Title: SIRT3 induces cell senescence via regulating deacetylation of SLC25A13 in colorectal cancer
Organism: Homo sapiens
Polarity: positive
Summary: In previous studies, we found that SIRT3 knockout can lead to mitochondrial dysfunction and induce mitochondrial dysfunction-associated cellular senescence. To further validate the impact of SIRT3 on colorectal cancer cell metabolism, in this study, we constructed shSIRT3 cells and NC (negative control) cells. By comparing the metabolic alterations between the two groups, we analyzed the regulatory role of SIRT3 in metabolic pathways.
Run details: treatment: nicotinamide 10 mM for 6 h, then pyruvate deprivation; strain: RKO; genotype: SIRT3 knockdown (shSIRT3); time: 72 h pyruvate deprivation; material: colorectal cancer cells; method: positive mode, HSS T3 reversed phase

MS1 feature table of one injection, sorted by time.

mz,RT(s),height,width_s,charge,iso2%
138.995,688,6.6e5,38,-,-
178.990,688,6.2e5,39,-,-
368.350,688,5.9e5,4,-,-
314.340,689,1.6e6,5,1,-
374.361,689,8.0e5,5,-,-
172.169,689,5.4e5,5,-,-
706.587,689,3.4e5,19,-,-
512.359,689,3.3e5,32,-,-
84.064,690,1.8e6,115,-,-
520.337,690,3.1e5,38,-,-
98.984,691,2.2e6,4,-,-
490.288,691,1.7e6,6,1,-
356.350,691,4.7e5,4,-,-
743.573,691,3.3e5,6,-,-
84.058,691,3.2e5,5,-,-
282.129,691,3.1e5,4,-,-
813.614,691,2.9e5,7,-,-
500.274,692,5.3e6,5,1,-
751.541,692,4.2e5,21,-,-
725.554,692,3.7e5,19,-,-
730.590,692,2.9e5,12,-,-
270.314,692,2.6e6,6,1,-
330.244,692,1.7e6,23,1,-
768.548,692,1.3e6,27,1,27
211.208,692,1.2e6,21,-,-
227.211,692,1.2e6,4,-,-
248.139,692,8.5e5,13,-,-
307.788,692,5.2e5,37,-,-
798.535,692,5.2e5,16,-,-
552.400,692,4.4e5,36,-,-
572.333,692,3.6e5,5,-,-
130.159,692,3.5e5,29,-,-
81.618,692,3.4e5,15,-,-
410.383,692,3.2e5,11,-,-
723.537,692,3.2e5,15,-,-
508.337,692,3.2e5,18,-,-
265.251,693,4.1e6,15,1,-
250.999,693,2.1e6,5,-,-
269.246,693,1.6e6,4,-,-
140.010,693,1.6e6,5,-,-
252.996,693,1.2e6,6,-,-
498.280,693,7.2e5,32,-,-
247.241,693,7.2e5,6,-,-
251.236,693,5.5e5,9,-,-
174.991,693,5.5e5,4,-,-
366.192,693,4.4e5,10,-,-
249.136,693,3.7e5,12,-,-
283.262,693,3.6e5,17,-,-
721.585,693,3.6e5,12,-,-
677.550,693,3.4e5,15,-,-
297.132,694,3.5e6,5,1,-
453.186,694,1.9e6,5,1,-
316.307,694,9.8e5,34,2,-
448.230,694,9.3e5,4,-,-
316.283,694,9.1e5,4,-,-
263.080,694,7.1e5,4,-,-
268.652,694,5.5e5,11,-,-
298.272,694,3.4e5,4,-,-
431.204,695,3.9e6,5,1,-
133.064,695,1.3e6,4,-,-
247.138,695,1.1e6,13,-,-
187.999,695,7.8e5,12,-,-
228.195,695,5.1e5,10,-,-
732.604,695,4.4e5,25,-,-
356.292,695,4.3e5,32,-,-
109.022,696,1.9e6,29,-,-
226.625,696,8.4e5,10,-,-
173.095,696,7.1e5,4,-,-
393.738,696,6.4e5,21,-,-
308.039,696,6.2e5,20,-,-
97.514,696,5.8e5,8,-,-
372.291,696,3.2e5,71,-,-
78.279,696,3.0e5,21,-,-
796.565,697,3.0e6,3,-,-
769.535,697,2.6e6,3,-,-
751.508,697,2.3e6,3,1,22
449.346,697,1.9e6,4,-,-
245.732,697,1.7e6,13,2,-
236.105,697,1.6e6,3,-,-
257.618,697,1.5e6,3,-,-
99.014,697,3.5e5,6,-,-
789.463,698,1.7e6,4,1,-
394.268,698,1.4e6,4,-,-
843.555,698,1.3e6,4,-,-
439.762,698,5.1e5,4,-,-
284.330,698,4.1e5,7,-,-
99.055,698,3.5e5,44,-,-
135.080,698,4.3e6,3,-,-
311.256,698,3.3e6,5,1,-
492.306,698,1.9e6,17,1,-
812.440,698,1.8e6,3,-,-
506.262,698,6.6e5,4,-,-
377.727,698,6.0e5,23,-,-
211.542,698,5.1e5,51,-,-
292.135,698,4.3e5,4,-,-
540.423,699,5.4e6,3,1,-
282.129,699,2.4e6,5,-,-
107.085,699,2.2e6,6,-,-
882.507,699,2.1e6,3,1,-
866.477,699,1.8e6,3,1,-
91.054,699,1.6e6,5,-,-
119.083,699,1.6e6,5,-,-
255.581,699,1.6e6,3,-,-
104.107,699,1.4e6,31,-,-
276.094,699,1.1e6,4,-,-
904.489,699,9.6e5,3,-,-
277.094,699,6.8e5,3,-,-
155.993,699,4.1e5,21,-,-
798.535,699,3.7e5,5,-,-
281.137,700,4.0e6,4,-,-
518.322,700,3.7e6,11,1,-
846.437,700,3.5e6,3,1,-
851.393,700,3.1e6,4,-,-
867.366,700,2.5e6,4,-,-
229.239,700,2.3e6,6,2,-
299.147,700,2.0e6,4,-,-
542.321,700,1.6e6,5,-,-
501.496,700,1.5e6,3,-,-
457.470,700,1.4e6,5,1,-
397.199,700,1.3e6,4,-,-
251.252,700,1.1e6,3,-,-
584.316,700,1.1e6,5,-,-
235.068,700,8.8e5,3,-,-
532.276,700,8.4e5,7,-,-
295.116,700,8.1e5,3,-,-
298.345,700,8.0e5,3,-,-
256.581,700,5.6e5,3,-,-
171.076,700,5.6e5,105,-,-
410.048,700,4.6e5,15,-,-
297.241,700,4.3e5,54,-,-
341.303,700,4.2e5,13,-,-
476.275,701,2.3e6,10,1,-
308.220,701,6.3e5,3,-,-
504.340,701,5.9e5,20,-,-
299.256,701,4.7e5,52,-,-
336.155,702,1.5e6,4,-,-
580.338,702,9.5e5,4,-,-
83.086,702,3.8e5,4,-,-
111.044,702,3.3e5,9,-,-
238.034,703,2.1e6,4,-,-
548.368,703,9.4e5,16,-,-
183.185,703,7.5e5,4,-,-
230.143,703,7.3e5,4,-,-
199.179,703,6.5e5,4,-,-
494.352,703,3.7e5,4,-,-
173.095,704,2.5e6,5,-,-
274.624,704,2.0e6,4,2,-
408.255,704,1.2e6,23,-,-
256.226,704,1.1e6,6,-,-
336.310,704,8.1e5,7,-,-
893.241,704,3.9e5,10,-,-
184.068,704,3.0e5,5,-,-
377.226,705,1.2e6,22,-,-
82.053,705,6.7e5,95,-,-
504.305,705,4.6e5,9,-,-
401.281,705,4.4e5,14,-,-
410.382,705,3.8e5,8,-,-
226.011,705,3.7e5,12,-,-
538.441,706,1.3e6,4,-,-
506.358,706,8.9e5,18,1,-
512.332,706,7.5e5,5,-,-
132.065,706,2.9e5,9,-,-
398.433,706,1.2e6,4,-,-
274.114,706,6.0e5,4,-,-
365.297,706,4.3e5,14,-,-
118.050,706,3.5e5,11,-,-
112.039,706,3.1e5,9,-,-
223.987,707,2.9e6,12,-,-
474.257,707,2.8e6,5,1,-
110.522,707,1.9e6,20,-,-
410.264,707,1.5e6,4,-,-
288.252,707,1.3e6,4,-,-
253.600,707,1.2e6,5,-,-
236.163,707,5.3e5,4,-,-
331.282,707,4.6e5,5,-,-
421.263,707,4.0e5,5,-,-
112.519,707,3.6e5,12,-,-
163.990,707,3.6e5,8,-,-
536.404,707,3.5e5,34,-,-
127.050,707,3.2e5,10,-,-
282.909,707,3.0e5,18,-,-
434.337,708,3.4e6,20,1,-
308.293,708,1.8e6,13,1,-
440.275,708,7.2e5,4,-,-
227.199,708,5.3e5,10,-,-
453.314,708,4.7e5,26,-,-
532.335,708,4.6e5,38,-,-
99.014,708,2.9e5,11,-,-
84.507,709,2.2e6,31,-,-
288.768,709,8.7e5,4,-,-
209.189,709,6.4e5,5,-,-
249.184,709,5.2e5,6,-,-
81.045,710,8.4e5,142,-,-
732.603,710,4.9e5,10,-,-
692.518,710,4.3e5,31,-,-
153.127,710,4.3e5,20,-,-
278.246,710,4.1e5,7,-,-
723.537,710,4.0e5,24,-,-
139.111,710,3.8e5,24,-,-
366.305,710,3.7e5,15,-,-
664.523,710,3.3e5,11,-,-
385.048,710,3.0e5,5,-,-
234.161,711,6.9e5,4,-,-
295.137,711,6.7e5,5,-,-
526.311,711,5.3e5,64,-,-
385.271,711,4.7e5,7,-,-
774.561,711,3.5e5,11,-,-
274.624,712,3.8e6,6,2,-
532.277,712,1.4e6,7,-,-
521.281,712,9.6e5,5,-,-
352.319,712,8.8e5,10,-,-
182.008,712,8.5e5,4,-,-
270.278,712,7.5e5,12,-,-
476.309,712,4.7e5,6,-,-
509.341,712,4.5e5,11,-,-
706.589,712,3.9e5,7,-,-
361.271,713,1.9e6,5,-,-
987.635,713,1.7e6,4,1,-
96.841,713,9.1e5,4,-,-
995.604,713,7.9e5,4,-,-
634.332,713,6.1e5,4,-,-
364.355,713,4.9e5,11,-,-
537.371,713,4.5e5,25,-,-
610.331,713,4.5e5,5,-,-
296.137,713,4.3e5,5,-,-
123.579,713,3.9e5,4,-,-
337.272,714,1.2e6,4,-,-
96.842,714,9.1e5,8,-,-
219.173,714,3.7e5,15,-,-
77.950,714,3.2e5,26,-,-
123.044,714,2.9e5,18,-,-
485.501,715,4.6e6,5,1,-
400.278,715,1.2e6,4,-,-
300.270,715,7.3e5,6,-,-
421.263,715,3.5e5,4,-,-
707.572,715,3.3e5,7,-,-
452.310,715,1.7e6,36,-,-
244.226,715,1.5e6,5,-,-
454.327,715,1.4e6,7,-,-
548.272,715,1.1e6,5,-,-
379.352,715,8.5e5,31,-,-
386.397,715,4.3e5,4,-,-
294.768,716,1.0e6,4,-,-
440.275,716,9.7e5,4,-,-
242.153,716,6.9e5,3,-,-
79.841,716,4.9e5,18,-,-
129.127,717,6.3e5,9,-,-
578.415,717,5.0e5,26,-,-
376.317,717,5.0e5,12,-,-
399.392,717,3.5e5,7,-,-
395.361,717,3.4e5,10,-,-
170.096,718,3.9e6,4,-,-
354.334,718,2.8e6,13,1,-
96.841,718,1.2e6,11,-,-
336.324,718,9.8e5,16,-,-
493.374,718,5.9e5,13,-,-
497.341,718,5.3e5,17,-,-
223.168,718,3.1e5,6,-,-
407.383,719,2.0e6,4,-,-
524.272,719,1.7e6,5,-,-
831.566,719,3.2e5,14,-,-
227.199,720,1.2e6,4,-,-
542.319,720,1.2e6,6,-,-
431.382,720,7.7e5,7,-,-
317.040,720,6.9e5,13,-,-
269.173,720,6.3e5,4,-,-
266.608,720,4.9e5,4,-,-
436.280,720,4.8e5,9,-,-
356.260,720,4.8e5,17,-,-
322.189,720,4.2e5,5,-,-
725.553,720,4.2e5,23,-,-
209.189,720,4.1e5,4,-,-
81.729,720,3.0e5,10,-,-
568.454,721,4.4e6,3,1,-
466.290,721,4.0e6,5,-,-
244.189,721,1.2e6,11,-,-
500.272,721,1.2e6,7,-,-
195.101,721,1.1e6,4,-,-
428.889,721,1.0e6,4,-,-
315.043,721,1.0e6,10,-,-
309.773,721,8.7e5,3,-,-
706.569,721,5.1e5,16,-,-
647.509,721,3.7e5,5,-,-
209.152,722,1.6e6,12,-,-
299.256,722,9.9e5,4,-,-
198.184,722,9.8e5,11,-,-
191.142,722,8.2e5,11,-,-
178.068,722,6.9e5,5,-,-
173.132,722,6.3e5,10,-,-
590.317,722,5.2e5,4,-,-
281.246,722,4.8e5,7,-,-
214.179,722,4.2e5,7,-,-
457.347,722,3.9e5,12,-,-
115.039,722,2.9e5,10,-,-
399.356,722,1.1e6,6,-,-
341.303,722,7.4e5,12,-,-
408.306,722,7.1e5,8,-,-
390.233,722,5.2e5,18,-,-
163.147,722,3.7e5,8,-,-
828.544,722,3.0e5,7,-,-
208.168,723,8.2e5,11,-,-
690.411,724,7.0e5,4,-,-
130.521,724,5.1e5,5,-,-
193.158,724,3.9e5,11,-,-
122.060,724,3.2e5,6,-,-
420.761,725,6.8e5,11,-,-
566.318,725,5.4e5,4,-,-
158.153,725,5.3e5,6,-,-
393.738,725,3.3e5,5,-,-
407.753,726,1.5e6,28,-,-
149.023,727,3.0e6,5,-,-
279.157,727,2.4e6,5,-,-
307.261,727,2.2e6,7,1,-
392.252,727,1.8e6,3,-,-
370.329,727,8.2e5,5,-,-
336.778,727,5.5e5,5,-,-
79.840,727,5.4e5,16,-,-
577.515,727,4.5e5,10,-,-
81.728,727,3.4e5,16,-,-
273.763,728,9.9e5,4,-,-
798.595,728,5.7e5,20,-,-
465.343,728,3.6e5,8,-,-
226.011,728,3.3e5,5,-,-
257.270,729,4.3e6,8,2,-
280.262,729,3.2e6,6,-,-
688.487,729,1.6e6,20,1,-
357.299,729,1.5e6,11,-,-
536.368,729,1.5e6,23,-,-
513.533,729,1.1e6,6,-,-
542.319,729,1.1e6,7,-,-
760.508,729,1.0e6,10,-,-
812.539,729,1.0e6,14,1,-
571.356,729,6.0e5,3,-,-
680.509,729,5.2e5,22,-,-
647.509,729,4.8e5,9,-,-
328.261,729,4.5e5,6,-,-
284.293,729,4.1e5,8,-,-
351.281,729,4.9e6,14,2,-
675.539,729,4.3e6,39,1,19
678.503,729,4.0e6,36,-,-
272.199,729,3.8e6,3,-,-
184.072,729,3.4e6,12,-,-
329.268,729,3.3e6,14,2,-
789.606,729,2.4e6,18,-,-
746.599,729,2.3e6,19,1,-
792.584,729,2.1e6,20,-,-
353.297,729,1.9e6,11,2,-
834.594,729,1.9e6,14,-,-
141.983,729,1.8e6,15,-,-
207.016,729,1.5e6,15,-,-
338.273,729,1.4e6,12,-,-
796.610,729,8.8e5,20,-,-
700.522,729,8.7e5,17,1,-
78.279,729,8.5e5,32,-,-
674.507,729,7.9e5,5,-,-
111.519,729,6.7e5,8,-,-
737.575,729,6.6e5,18,-,-
99.512,729,6.4e5,15,-,-
530.319,729,6.1e5,8,-,-
732.578,729,5.7e5,33,-,-
772.072,729,4.9e5,21,-,-
77.950,729,4.8e5,9,-,-
163.990,729,4.7e5,11,-,-
84.396,729,3.8e5,11,-,-
754.562,729,3.6e5,17,-,-
674.473,729,3.3e5,6,-,-
692.555,730,4.8e6,29,1,10
794.600,730,4.7e6,20,-,-
766.533,730,4.4e6,19,-,-
676.487,730,2.8e6,39,1,-
87.399,730,2.7e6,21,-,-
725.526,730,2.5e6,17,-,-
255.230,730,2.4e6,7,-,-
729.586,730,2.0e6,15,-,-
90.507,730,1.8e6,13,-,-
778.533,730,1.8e6,34,1,-
836.608,730,1.5e6,19,1,-
132.531,730,1.4e6,17,-,-
111.522,730,1.4e6,16,-,-
87.510,730,1.2e6,20,-,-
742.569,730,1.2e6,20,1,-
81.618,730,1.1e6,32,-,-
773.620,730,9.8e5,19,-,-
224.127,730,9.2e5,29,-,-
816.642,730,9.0e5,13,-,-
366.305,730,8.6e5,17,-,-
727.539,730,7.6e5,14,-,-
81.505,730,7.6e5,20,-,-
777.580,730,7.5e5,24,-,-
78.174,730,7.4e5,19,-,-
706.583,730,6.9e5,10,-,-
91.505,730,6.5e5,11,-,-
442.352,730,6.5e5,16,-,-
691.541,730,6.3e5,23,-,-
81.616,730,5.8e5,15,-,-
799.598,730,5.7e5,4,-,-
739.505,730,5.6e5,11,-,-
738.537,730,5.3e5,13,-,-
712.486,730,5.0e5,5,-,-
78.503,730,5.0e5,20,-,-
